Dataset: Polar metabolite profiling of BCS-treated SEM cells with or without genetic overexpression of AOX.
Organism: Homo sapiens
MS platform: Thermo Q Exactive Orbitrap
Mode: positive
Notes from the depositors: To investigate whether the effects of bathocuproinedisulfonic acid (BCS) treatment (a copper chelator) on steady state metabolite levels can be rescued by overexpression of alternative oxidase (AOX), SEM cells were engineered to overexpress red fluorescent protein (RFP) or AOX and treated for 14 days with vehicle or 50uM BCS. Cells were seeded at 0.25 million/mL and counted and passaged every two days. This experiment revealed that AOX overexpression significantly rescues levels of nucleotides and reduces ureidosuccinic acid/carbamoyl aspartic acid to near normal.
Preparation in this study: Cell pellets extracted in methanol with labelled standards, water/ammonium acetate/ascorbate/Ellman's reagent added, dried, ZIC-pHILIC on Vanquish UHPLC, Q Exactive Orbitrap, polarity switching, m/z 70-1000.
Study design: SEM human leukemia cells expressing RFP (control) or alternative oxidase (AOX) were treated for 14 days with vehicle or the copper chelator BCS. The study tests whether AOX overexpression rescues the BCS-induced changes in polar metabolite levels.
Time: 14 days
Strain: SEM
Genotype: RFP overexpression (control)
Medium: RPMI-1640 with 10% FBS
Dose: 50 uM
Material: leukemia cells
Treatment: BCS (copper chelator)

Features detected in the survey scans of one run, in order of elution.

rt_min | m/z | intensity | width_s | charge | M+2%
9.33 | 376.036 | 4.3e5 | 13 | 2 | -
9.33 | 416.065 | 3.5e5 | 18 | 1 | -
9.33 | 157.060 | 2.6e5 | 9 | - | -
9.33 | 70.028 | 1.8e5 | 7 | - | -
9.33 | 270.053 | 1.4e5 | 34 | - | -
9.33 | 550.064 | 1.1e5 | 16 | - | -
9.33 | 457.155 | 9.9e4 | 6 | - | -
9.33 | 737.131 | 8.5e4 | 24 | - | -
9.33 | 362.083 | 5.9e4 | 7 | - | -
9.36 | 492.113 | 4.1e5 | 10 | - | -
9.36 | 265.111 | 3.2e5 | 21 | - | -
9.36 | 245.076 | 1.8e5 | 10 | - | -
9.36 | 339.101 | 1.6e5 | 12 | - | -
9.36 | 433.106 | 1.5e5 | 25 | - | -
9.36 | 203.066 | 1.3e5 | 10 | - | -
9.36 | 377.037 | 1.2e5 | 21 | - | -
9.36 | 213.087 | 1.0e5 | 19 | - | -
9.36 | 342.101 | 9.8e4 | 9 | - | -
9.38 | 473.117 | 5.1e5 | 10 | - | -
9.38 | 239.066 | 5.0e5 | 9 | - | -
9.38 | 742.088 | 4.1e5 | 9 | - | -
9.38 | 188.055 | 3.9e5 | 10 | - | -
9.38 | 391.016 | 3.5e5 | 27 | - | -
9.38 | 398.014 | 3.2e5 | 34 | - | -
9.38 | 303.081 | 3.2e5 | 9 | - | -
9.38 | 172.060 | 2.1e5 | 9 | - | -
9.38 | 276.070 | 1.9e5 | 32 | - | -
9.38 | 323.143 | 1.9e5 | 10 | - | -
9.38 | 101.016 | 1.3e5 | 7 | - | -
9.38 | 412.087 | 1.0e5 | 9 | - | -
9.38 | 139.050 | 8.2e4 | 19 | - | -
9.38 | 185.128 | 6.8e4 | 22 | - | -
9.38 | 231.060 | 6.8e4 | 6 | - | -
9.38 | 139.075 | 6.7e4 | 16 | - | -
9.38 | 83.270 | 6.3e4 | 7 | - | -
9.41 | 263.073 | 5.4e5 | 7 | - | -
9.41 | 294.081 | 4.3e5 | 9 | - | -
9.41 | 461.015 | 3.6e5 | 10 | 1 | -
9.41 | 212.052 | 3.5e5 | 7 | - | -
9.41 | 323.107 | 3.2e5 | 12 | - | -
9.41 | 233.026 | 3.2e5 | 6 | - | -
9.41 | 295.112 | 2.9e5 | 49 | - | -
9.41 | 459.069 | 2.8e5 | 13 | - | -
9.41 | 281.061 | 2.7e5 | 12 | - | -
9.41 | 693.128 | 2.6e5 | 19 | - | -
9.41 | 234.076 | 2.4e5 | 10 | - | -
9.41 | 301.051 | 2.3e5 | 6 | - | -
9.41 | 365.103 | 1.8e5 | 18 | - | -
9.41 | 417.042 | 1.7e5 | 12 | - | -
9.41 | 207.061 | 1.4e5 | 16 | - | -
9.41 | 190.082 | 1.2e5 | 18 | - | -
9.41 | 231.010 | 1.1e5 | 7 | - | -
9.41 | 164.055 | 1.0e5 | 12 | - | -
9.41 | 178.071 | 9.8e4 | 9 | - | -
9.41 | 255.058 | 9.5e4 | 6 | - | -
9.41 | 450.103 | 9.4e4 | 7 | - | -
9.41 | 415.078 | 7.8e4 | 7 | - | -
9.41 | 256.012 | 7.1e4 | 12 | - | -
9.41 | 160.060 | 7.1e4 | 10 | - | -
9.41 | 305.096 | 7.1e4 | 18 | - | -
9.43 | 144.065 | 4.5e5 | 12 | - | -
9.43 | 250.091 | 4.2e5 | 10 | - | -
9.43 | 666.128 | 3.1e5 | 12 | 1 | -
9.43 | 119.089 | 1.6e5 | 239 | - | -
9.43 | 79.043 | 1.4e5 | 15 | - | -
9.43 | 96.044 | 1.4e5 | 15 | - | -
9.43 | 92.046 | 1.2e5 | 7 | - | -
9.43 | 256.092 | 1.2e5 | 21 | - | -
9.43 | 128.070 | 9.7e4 | 36 | - | -
9.43 | 427.097 | 7.6e4 | 9 | - | -
9.43 | 142.122 | 5.7e4 | 10 | - | -
9.43 | 115.075 | 5.5e4 | 10 | - | -
9.46 | 508.108 | 5.3e5 | 7 | 1 | -
9.46 | 267.097 | 3.9e5 | 10 | - | -
9.46 | 361.181 | 3.7e5 | 12 | - | -
9.46 | 274.103 | 2.7e5 | 21 | - | -
9.46 | 120.044 | 1.5e5 | 15 | - | -
9.46 | 100.075 | 1.4e5 | 15 | - | -
9.46 | 221.003 | 1.1e5 | 6 | - | -
9.46 | 361.170 | 5.8e4 | 9 | - | -
9.48 | 101.059 | 2.3e5 | 19 | - | -
9.48 | 452.320 | 7.7e4 | 115 | - | -
9.48 | 256.175 | 6.7e4 | 19 | - | -
9.50 | 227.113 | 2.8e5 | 12 | - | -
9.50 | 357.062 | 8.9e4 | 10 | - | -
9.53 | 100.087 | 1.5e5 | 18 | - | -
9.53 | 332.077 | 7.5e4 | 10 | - | -
9.53 | 352.319 | 6.7e4 | 40 | - | -
9.53 | 255.008 | 6.5e4 | 9 | - | -
9.53 | 123.117 | 5.7e4 | 13 | - | -
9.53 | 212.164 | 5.6e4 | 13 | - | -
9.53 | 209.153 | 5.0e4 | 9 | - | -
9.53 | 122.071 | 4.5e4 | 12 | - | -
9.53 | 159.112 | 4.5e4 | 6 | - | -
9.55 | 145.097 | 9.4e4 | 9 | - | -
9.55 | 150.076 | 8.5e4 | 9 | - | -
9.55 | 142.086 | 7.9e4 | 15 | - | -
9.55 | 532.438 | 5.7e4 | 7 | - | -
9.55 | 143.106 | 5.1e4 | 9 | - | -
9.55 | 128.082 | 4.9e4 | 15 | - | -
9.58 | 278.086 | 4.6e5 | 10 | - | -
9.58 | 192.024 | 2.7e5 | 12 | - | -
9.58 | 358.070 | 2.7e5 | 13 | - | -
9.58 | 144.076 | 2.2e5 | 34 | - | -
9.58 | 479.129 | 1.7e5 | 7 | - | -
9.58 | 89.107 | 1.6e5 | 13 | - | -
9.58 | 226.037 | 1.6e5 | 10 | - | -
9.58 | 339.062 | 1.4e5 | 10 | - | -
9.58 | 155.106 | 1.1e5 | 36 | - | -
9.58 | 610.178 | 1.0e5 | 86 | - | -
9.58 | 150.127 | 1.0e5 | 154 | - | -
9.58 | 184.180 | 9.9e4 | 27 | - | -
9.58 | 393.289 | 8.8e4 | 502 | - | -
9.58 | 160.133 | 8.7e4 | 165 | - | -
9.58 | 354.058 | 8.5e4 | 7 | - | -
9.58 | 85.052 | 8.1e4 | 7 | - | -
9.58 | 245.112 | 6.6e4 | 18 | - | -
9.58 | 152.070 | 4.6e4 | 10 | - | -
9.58 | 308.068 | 4.6e4 | 10 | - | -
9.58 | 559.020 | 4.4e4 | 9 | - | -
9.58 | 344.225 | 4.1e4 | 15 | - | -
9.60 | 238.044 | 5.3e5 | 9 | - | -
9.60 | 317.081 | 4.4e5 | 10 | - | -
9.60 | 537.041 | 3.1e5 | 31 | 1 | -
9.60 | 89.054 | 2.8e5 | 9 | - | -
9.60 | 153.070 | 2.6e5 | 10 | - | -
9.60 | 244.165 | 1.4e5 | 38 | - | -
9.60 | 198.052 | 1.2e5 | 7 | - | -
9.60 | 363.170 | 1.0e5 | 45 | - | -
9.60 | 377.048 | 1.0e5 | 10 | - | -
9.60 | 89.059 | 9.7e4 | 512 | - | -
9.60 | 191.127 | 9.4e4 | 28 | - | -
9.60 | 177.090 | 8.9e4 | 7 | - | -
9.60 | 183.101 | 8.8e4 | 25 | - | -
9.60 | 460.202 | 7.6e4 | 86 | - | -
9.60 | 544.173 | 6.9e4 | 12 | - | -
9.60 | 480.112 | 6.4e4 | 6 | - | -
9.60 | 115.050 | 6.1e4 | 21 | - | -
9.60 | 300.200 | 5.6e4 | 19 | - | -
9.63 | 371.040 | 4.6e5 | 13 | - | -
9.63 | 234.133 | 2.2e5 | 523 | - | -
9.63 | 333.059 | 1.7e5 | 10 | - | -
9.63 | 129.138 | 1.7e5 | 25 | - | -
9.63 | 384.113 | 1.7e5 | 6 | - | -
9.63 | 107.065 | 1.4e5 | 13 | - | -
9.63 | 79.021 | 1.3e5 | 13 | - | -
9.63 | 434.332 | 1.1e5 | 31 | - | -
9.63 | 227.102 | 1.1e5 | 30 | - | -
9.63 | 218.110 | 1.1e5 | 39 | - | -
9.63 | 177.159 | 1.1e5 | 55 | - | -
9.63 | 374.043 | 9.7e4 | 10 | - | -
9.63 | 135.060 | 9.6e4 | 7 | - | -
9.63 | 134.117 | 8.1e4 | 39 | - | -
9.63 | 540.044 | 8.0e4 | 16 | - | -
9.63 | 123.080 | 7.9e4 | 63 | - | -
9.63 | 758.212 | 7.7e4 | 75 | - | -
9.63 | 75.031 | 7.6e4 | 9 | - | -
9.63 | 71.084 | 7.1e4 | 37 | - | -
9.63 | 177.112 | 6.8e4 | 18 | - | -
9.63 | 128.107 | 5.6e4 | 12 | - | -
9.65 | 263.086 | 3.0e5 | 15 | - | -
9.65 | 309.226 | 1.9e5 | 102 | - | -
9.65 | 86.096 | 1.7e5 | 4 | - | -
9.65 | 242.076 | 1.6e5 | 7 | - | -
9.65 | 178.023 | 1.4e5 | 9 | - | -
9.65 | 253.104 | 1.3e5 | 148 | - | -
9.65 | 219.097 | 1.0e5 | 15 | - | -
9.65 | 111.055 | 9.9e4 | 156 | - | -
9.65 | 250.050 | 9.5e4 | 16 | - | -
9.65 | 211.169 | 9.0e4 | 12 | - | -
9.65 | 234.019 | 8.7e4 | 18 | - | -
9.65 | 387.137 | 8.3e4 | 6 | - | -
9.65 | 194.048 | 7.8e4 | 6 | - | -
9.65 | 330.007 | 7.3e4 | 69 | - | -
9.65 | 144.102 | 4.3e4 | 49 | - | -
9.68 | 185.070 | 4.9e5 | 6 | - | -
9.68 | 340.026 | 4.7e5 | 9 | - | -
9.68 | 311.075 | 1.4e5 | 7 | - | -
9.68 | 721.500 | 1.0e5 | 54 | - | -
9.68 | 117.091 | 1.0e5 | 506 | - | -
9.68 | 759.210 | 6.8e4 | 15 | - | -
9.68 | 285.093 | 5.6e4 | 22 | - | -
9.68 | 89.071 | 4.8e4 | 18 | - | -
9.70 | 395.158 | 5.6e5 | 13 | - | -
9.70 | 222.029 | 4.2e5 | 13 | - | -
9.70 | 538.133 | 2.8e5 | 10 | - | -
9.70 | 184.055 | 2.8e5 | 15 | - | -
9.70 | 361.088 | 2.5e5 | 9 | - | -
9.70 | 516.151 | 2.4e5 | 13 | - | -
9.70 | 284.031 | 1.3e5 | 9 | - | -
9.70 | 264.054 | 1.3e5 | 22 | - | -
9.70 | 118.122 | 9.2e4 | 126 | - | -
9.70 | 293.195 | 8.9e4 | 180 | - | -
9.70 | 314.145 | 8.2e4 | 51 | - | -
9.70 | 353.106 | 8.1e4 | 6 | - | -
9.70 | 611.179 | 7.2e4 | 16 | - | -
9.70 | 70.065 | 6.4e4 | 36 | - | -
9.70 | 291.252 | 5.5e4 | 27 | - | -
9.73 | 389.119 | 5.4e5 | 9 | - | -
9.73 | 86.096 | 3.6e5 | 15 | - | -
9.73 | 71.073 | 2.0e5 | 15 | - | -
9.73 | 202.180 | 1.1e5 | 175 | - | -
9.73 | 239.127 | 9.1e4 | 501 | - | -
9.73 | 328.010 | 7.9e4 | 118 | - | -
9.73 | 123.099 | 7.7e4 | 34 | - | -
9.73 | 425.042 | 4.7e4 | 10 | - | -
9.75 | 120.065 | 5.4e5 | 6 | - | -
9.75 | 104.107 | 5.0e5 | 6 | - | -
9.75 | 125.071 | 1.7e5 | 33 | - | -
9.75 | 166.062 | 9.7e4 | 10 | - | -
9.75 | 419.080 | 9.0e4 | 15 | - | -
9.75 | 446.066 | 9.0e4 | 7 | - | -
9.75 | 252.997 | 8.1e4 | 16 | - | -
9.75 | 293.174 | 7.1e4 | 16 | - | -
9.75 | 113.071 | 7.1e4 | 12 | - | -
9.75 | 160.096 | 6.8e4 | 31 | - | -
9.75 | 166.086 | 6.5e4 | 7 | - | -
9.78 | 92.046 | 2.2e5 | 7 | - | -
9.78 | 242.126 | 2.2e5 | 15 | - | -
9.78 | 582.207 | 1.2e5 | 7 | - | -
9.78 | 396.162 | 1.2e5 | 7 | - | -
9.78 | 369.116 | 1.2e5 | 9 | - | -
9.78 | 174.204 | 1.1e5 | 488 | - | -
9.78 | 228.231 | 8.5e4 | 74 | - | -
9.78 | 71.085 | 7.1e4 | 34 | - | -
9.78 | 290.268 | 6.9e4 | 152 | - | -
9.78 | 436.340 | 6.4e4 | 166 | - | -
9.78 | 363.186 | 5.4e4 | 12 | - | -
9.78 | 115.086 | 4.4e4 | 10 | - | -
9.78 | 102.091 | 3.7e4 | 9 | - | -
9.80 | 184.137 | 3.9e5 | 15 | - | -
9.80 | 263.049 | 1.9e5 | 16 | - | -
9.80 | 298.095 | 1.6e5 | 22 | - | -
9.80 | 80.973 | 1.4e5 | 16 | - | -
9.80 | 213.159 | 1.2e5 | 238 | - | -
9.80 | 444.377 | 1.2e5 | 127 | - | -
9.80 | 167.106 | 1.2e5 | 512 | - | -
9.80 | 121.044 | 1.1e5 | 9 | - | -
9.80 | 157.170 | 8.3e4 | 176 | - | -
9.80 | 142.122 | 5.7e4 | 21 | - | -
9.80 | 125.096 | 5.7e4 | 25 | - | -
9.80 | 338.340 | 4.9e4 | 7 | - | -
9.83 | 710.110 | 3.7e5 | 10 | 1 | -
9.83 | 167.033 | 6.1e4 | 63 | - | -
9.83 | 166.026 | 5.0e4 | 9 | - | -
9.85 | 691.131 | 5.6e5 | 10 | 1 | -
9.85 | 84.044 | 2.0e5 | 24 | - | -
9.85 | 398.080 | 1.7e5 | 7 | - | -
9.85 | 178.122 | 1.7e5 | 137 | - | -
9.85 | 186.052 | 1.7e5 | 15 | - | -
9.85 | 184.091 | 1.6e5 | 7 | - | -
9.85 | 87.091 | 1.6e5 | 95 | - | -
9.85 | 660.099 | 1.6e5 | 16 | - | -
9.85 | 76.458 | 1.2e5 | 9 | - | -
9.85 | 184.111 | 1.1e5 | 24 | - | -
9.85 | 680.472 | 8.2e4 | 36 | - | -
9.85 | 138.091 | 6.9e4 | 175 | - | -
9.85 | 159.149 | 6.8e4 | 49 | - | -
9.85 | 279.092 | 5.8e4 | 474 | - | -
9.88 | 128.143 | 4.0e5 | 127 | - | -
9.88 | 378.066 | 2.4e5 | 16 | - | -
9.88 | 336.138 | 1.2e5 | 12 | - | -
9.88 | 214.180 | 6.9e4 | 120 | - | -
9.88 | 136.075 | 6.8e4 | 39 | - | -
9.88 | 244.165 | 6.1e4 | 9 | - | -
9.88 | 159.157 | 4.5e4 | 65 | - | -
9.90 | 172.071 | 3.1e5 | 15 | - | -
9.90 | 530.054 | 1.9e5 | 15 | - | -
9.90 | 345.104 | 1.3e5 | 16 | - | -
9.90 | 543.025 | 1.3e5 | 15 | - | -
9.90 | 153.091 | 9.5e4 | 10 | - | -
9.90 | 229.198 | 9.1e4 | 43 | - | -
9.90 | 684.194 | 9.0e4 | 49 | - | -
9.90 | 211.169 | 8.4e4 | 32 | - | -
9.90 | 308.069 | 7.2e4 | 13 | - | -
9.90 | 167.154 | 7.1e4 | 42 | - | -
9.90 | 212.164 | 7.0e4 | 109 | - | -
9.90 | 107.070 | 6.9e4 | 30 | - | -
9.90 | 174.112 | 5.7e4 | 9 | - | -
9.90 | 177.112 | 5.5e4 | 109 | - | -
9.90 | 158.081 | 4.6e4 | 22 | - | -
9.93 | 306.074 | 4.3e5 | 12 | - | -
9.93 | 416.052 | 1.2e5 | 10 | - | -
9.93 | 376.024 | 1.1e5 | 12 | - | -
9.93 | 272.999 | 1.1e5 | 10 | - | -
9.93 | 663.450 | 1.0e5 | 36 | - | -
9.93 | 309.078 | 9.6e4 | 10 | - | -
9.93 | 340.987 | 7.2e4 | 9 | - | -
9.93 | 215.102 | 7.0e4 | 18 | - | -
9.93 | 126.265 | 6.3e4 | 9 | - | -
9.93 | 379.105 | 6.3e4 | 12 | - | -
9.93 | 759.212 | 6.1e4 | 52 | - | -
9.93 | 180.065 | 5.9e4 | 16 | - | -
9.93 | 207.159 | 5.8e4 | 185 | - | -
9.93 | 178.158 | 5.4e4 | 42 | - | -
9.93 | 647.454 | 5.0e4 | 44 | - | -
9.95 | 475.093 | 4.4e5 | 13 | 1 | -
9.95 | 321.052 | 3.3e5 | 13 | - | -
9.95 | 140.010 | 2.5e5 | 9 | - | -
9.95 | 196.060 | 2.3e5 | 15 | - | -
9.95 | 356.085 | 1.6e5 | 10 | - | -
9.95 | 190.199 | 1.3e5 | 62 | - | -
9.95 | 272.137 | 8.4e4 | 301 | - | -
9.95 | 152.016 | 4.6e4 | 42 | - | -
9.95 | 344.226 | 4.4e4 | 23 | - | -
9.98 | 345.032 | 3.2e5 | 10 | - | -
9.98 | 491.088 | 1.6e5 | 15 | - | -
9.98 | 716.151 | 1.1e5 | 15 | - | -
9.98 | 649.089 | 1.1e5 | 10 | - | -
9.98 | 214.071 | 1.0e5 | 19 | - | -
9.98 | 367.014 | 9.1e4 | 7 | - | -
9.98 | 431.381 | 8.5e4 | 42 | - | -
9.98 | 144.076 | 7.0e4 | 24 | - | -
9.98 | 155.010 | 7.0e4 | 9 | - | -
9.98 | 177.032 | 7.0e4 | 7 | - | -
9.98 | 183.101 | 6.9e4 | 475 | - | -
9.98 | 115.075 | 5.9e4 | 472 | - | -
9.98 | 188.128 | 5.5e4 | 469 | - | -
9.98 | 134.081 | 5.2e4 | 9 | - | -
9.98 | 276.070 | 4.7e4 | 12 | - | -
9.98 | 245.193 | 4.4e4 | 27 | - | -
9.98 | 449.335 | 3.8e4 | 10 | - | -
10.00 | 250.998 | 2.4e5 | 13 | - | -
10.00 | 448.045 | 1.8e5 | 9 | - | -
10.00 | 166.062 | 1.2e5 | 15 | - | -
10.00 | 218.078 | 8.7e4 | 9 | - | -
10.00 | 310.111 | 8.6e4 | 16 | - | -
10.00 | 187.180 | 8.1e4 | 271 | - | -
10.00 | 271.103 | 7.8e4 | 15 | - | -
10.00 | 272.979 | 7.7e4 | 10 | - | -
10.00 | 415.079 | 7.4e4 | 15 | - | -
10.03 | 124.999 | 3.8e5 | 9 | - | -
10.03 | 166.078 | 1.5e5 | 10 | - | -
10.03 | 499.061 | 1.3e5 | 13 | - | -
10.03 | 284.196 | 1.0e5 | 32 | - | -
10.03 | 280.102 | 9.1e4 | 12 | - | -
10.03 | 295.210 | 7.8e4 | 124 | - | -
10.03 | 273.119 | 6.9e4 | 17 | - | -
10.03 | 95.101 | 6.8e4 | 34 | - | -
10.03 | 464.371 | 6.3e4 | 26 | - | -
10.03 | 265.102 | 6.2e4 | 59 | - | -
10.03 | 200.164 | 6.0e4 | 222 | - | -
10.03 | 708.504 | 5.3e4 | 36 | - | -
10.03 | 155.129 | 5.3e4 | 10 | - | -
10.03 | 722.503 | 5.1e4 | 10 | - | -
10.03 | 302.097 | 4.9e4 | 18 | - | -
10.03 | 300.200 | 4.5e4 | 337 | - | -
10.05 | 459.068 | 5.4e5 | 19 | 1 | -
10.05 | 303.081 | 2.6e5 | 13 | - | -
10.05 | 73.065 | 7.7e4 | 272 | - | -
10.05 | 216.984 | 6.5e4 | 12 | - | -
10.05 | 609.115 | 6.4e4 | 7 | - | -
10.05 | 158.117 | 5.9e4 | 469 | - | -
10.05 | 206.066 | 5.6e4 | 52 | - | -
10.05 | 380.166 | 5.4e4 | 26 | - | -
10.05 | 112.039 | 5.4e4 | 76 | - | -
10.05 | 338.340 | 5.2e4 | 29 | - | -
10.05 | 74.023 | 5.1e4 | 9 | - | -
10.05 | 159.113 | 5.0e4 | 16 | - | -
10.05 | 209.153 | 5.0e4 | 111 | - | -
10.05 | 209.076 | 4.7e4 | 70 | - | -
10.05 | 147.091 | 4.4e4 | 19 | - | -
10.05 | 193.053 | 3.7e4 | 11 | - | -
10.08 | 234.108 | 1.3e5 | 12 | - | -
10.08 | 75.100 | 1.3e5 | 163 | - | -
10.08 | 431.071 | 1.2e5 | 10 | - | -
10.08 | 275.134 | 9.7e4 | 9 | - | -
10.08 | 72.044 | 8.9e4 | 15 | - | -
10.08 | 342.041 | 8.0e4 | 20 | - | -
10.08 | 187.096 | 4.9e4 | 7 | - | -
10.08 | 228.122 | 3.7e4 | 27 | - | -
10.10 | 320.107 | 5.1e5 | 11 | 1 | -
10.10 | 205.081 | 2.8e5 | 10 | - | -
10.10 | 276.118 | 1.5e5 | 21 | - | -
10.10 | 115.123 | 1.3e5 | 185 | - | -
10.10 | 167.068 | 1.2e5 | 9 | - | -
10.10 | 232.081 | 1.0e5 | 22 | - | -
10.10 | 611.096 | 1.0e5 | 14 | - | -
10.10 | 855.056 | 1.0e5 | 9 | - | -
10.10 | 156.029 | 7.4e4 | 15 | - | -
10.10 | 269.210 | 6.5e4 | 36 | - | -
10.10 | 178.071 | 5.8e4 | 20 | - | -
10.10 | 156.102 | 5.2e4 | 110 | - | -
10.10 | 199.096 | 4.7e4 | 154 | - | -
10.10 | 89.079 | 4.4e4 | 236 | - | -
10.10 | 294.081 | 4.3e4 | 18 | - | -
10.10 | 162.055 | 4.1e4 | 15 | - | -
10.13 | 245.112 | 5.6e5 | 12 | 1 | -
10.13 | 450.017 | 4.4e5 | 18 | 1 | -
10.13 | 337.086 | 3.0e5 | 24 | - | -
10.13 | 233.026 | 2.8e5 | 14 | - | -
10.13 | 166.078 | 1.5e5 | 15 | - | -
10.13 | 325.041 | 1.1e5 | 11 | - | -
10.13 | 315.058 | 1.0e5 | 9 | - | -
10.13 | 642.028 | 8.5e4 | 12 | - | -
10.13 | 235.056 | 7.6e4 | 24 | - | -
10.13 | 154.097 | 6.4e4 | 35 | - | -
10.13 | 337.030 | 6.1e4 | 17 | - | -
10.13 | 450.004 | 5.7e4 | 17 | - | -
10.13 | 160.096 | 5.0e4 | 179 | - | -
